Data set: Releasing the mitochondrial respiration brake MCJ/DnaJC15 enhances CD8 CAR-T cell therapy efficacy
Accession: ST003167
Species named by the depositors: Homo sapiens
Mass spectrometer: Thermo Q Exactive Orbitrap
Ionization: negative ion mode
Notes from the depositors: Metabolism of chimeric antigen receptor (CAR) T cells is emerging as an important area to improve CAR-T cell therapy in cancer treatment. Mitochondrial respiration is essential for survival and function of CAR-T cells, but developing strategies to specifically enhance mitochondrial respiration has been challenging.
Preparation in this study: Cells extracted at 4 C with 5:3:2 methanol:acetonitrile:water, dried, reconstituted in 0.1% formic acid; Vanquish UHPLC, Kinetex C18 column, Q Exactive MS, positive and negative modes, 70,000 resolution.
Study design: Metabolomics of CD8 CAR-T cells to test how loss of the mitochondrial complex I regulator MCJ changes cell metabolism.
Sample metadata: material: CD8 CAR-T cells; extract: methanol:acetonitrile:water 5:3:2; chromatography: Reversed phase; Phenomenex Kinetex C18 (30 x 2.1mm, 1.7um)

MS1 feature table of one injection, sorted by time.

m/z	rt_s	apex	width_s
788.671	45	2.2e3	3
203.798	45	2.0e3	3
117.930	45	1.8e3	16
145.031	46	2.8e3	22
141.054	46	2.6e3	23
287.994	46	2.2e3	7
139.014	46	2.1e3	17
618.484	46	1.8e3	8
223.827	46	1.7e3	3
172.097	46	1.7e3	6
168.831	46	3.5e3	6
189.861	46	3.4e3	10
116.924	46	3.4e3	5
266.804	46	3.1e3	16
473.219	46	2.9e3	16
193.857	46	2.4e3	8
330.291	46	2.4e3	10
173.828	46	2.3e3	8
185.968	46	1.9e3	9
180.066	46	1.6e3	6
150.885	47	3.1e3	18
481.302	47	2.1e3	11
306.200	47	1.8e3	15
210.931	48	3.1e3	15
510.364	48	2.5e3	13
208.845	49	2.2e3	8
86.031	49	1.7e3	4
190.899	49	3.4e3	19
212.910	49	3.1e3	14
161.041	49	2.0e3	4
174.001	49	1.3e3	3
153.029	50	2.4e3	6
145.097	50	2.1e3	4
247.843	50	1.7e3	4
101.019	50	3.6e3	13
101.923	50	2.4e3	12
173.828	50	2.3e3	9
197.021	50	2.0e3	6
154.050	50	2.0e3	13
115.955	50	1.8e3	12
198.975	50	1.4e3	6
152.935	50	1.3e3	3
198.088	51	1.8e3	2
118.931	51	1.7e3	5
250.145	51	1.5e3	6
210.842	51	2.9e3	17
114.930	51	2.8e3	4
179.840	51	2.6e3	18
338.839	51	2.3e3	5
187.884	51	2.3e3	13
469.029	51	2.1e3	10
130.938	51	2.1e3	12
223.929	51	2.0e3	8
127.002	51	2.0e3	3
295.780	51	1.8e3	7
616.235	51	1.4e3	5
336.842	52	3.0e3	5
193.857	52	2.2e3	9
143.943	52	2.1e3	10
320.873	52	2.0e3	6
265.769	52	1.9e3	6
226.911	52	1.7e3	8
159.941	52	1.7e3	6
235.979	52	1.5e3	9
173.117	52	1.3e3	4
119.975	52	1.7e3	3
207.044	53	3.1e3	5
177.844	53	2.2e3	7
88.999	53	1.6e3	7
115.884	53	1.5e3	8
224.803	53	1.8e3	11
180.859	54	1.7e3	5
273.832	54	1.4e3	5
200.805	55	1.6e3	7
305.079	55	2.0e3	11
216.098	55	1.5e3	6
114.919	55	1.4e3	4
702.597	56	2.8e3	7
191.860	56	2.1e3	8
637.141	56	2.0e3	9
125.060	56	2.0e3	5
316.878	56	2.0e3	5
161.035	56	1.7e3	4
120.037	56	1.6e3	8
520.393	56	2.6e3	9
259.999	56	2.5e3	16
87.019	56	2.0e3	3
154.989	56	1.9e3	9
157.011	56	1.9e3	5
139.014	56	1.6e3	5
723.980	57	2.8e3	8
823.647	57	2.3e3	7
687.578	57	2.1e3	7
221.154	57	1.8e3	4
831.675	58	3.5e3	7
148.905	58	3.3e3	16
832.678	58	3.2e3	7
224.913	58	3.1e3	12
845.691	58	2.2e3	5
362.982	58	1.7e3	4
821.647	58	3.8e3	7
313.880	58	1.8e3	6
141.927	58	1.5e3	4
259.936	59	1.9e3	8
593.373	59	1.8e3	4
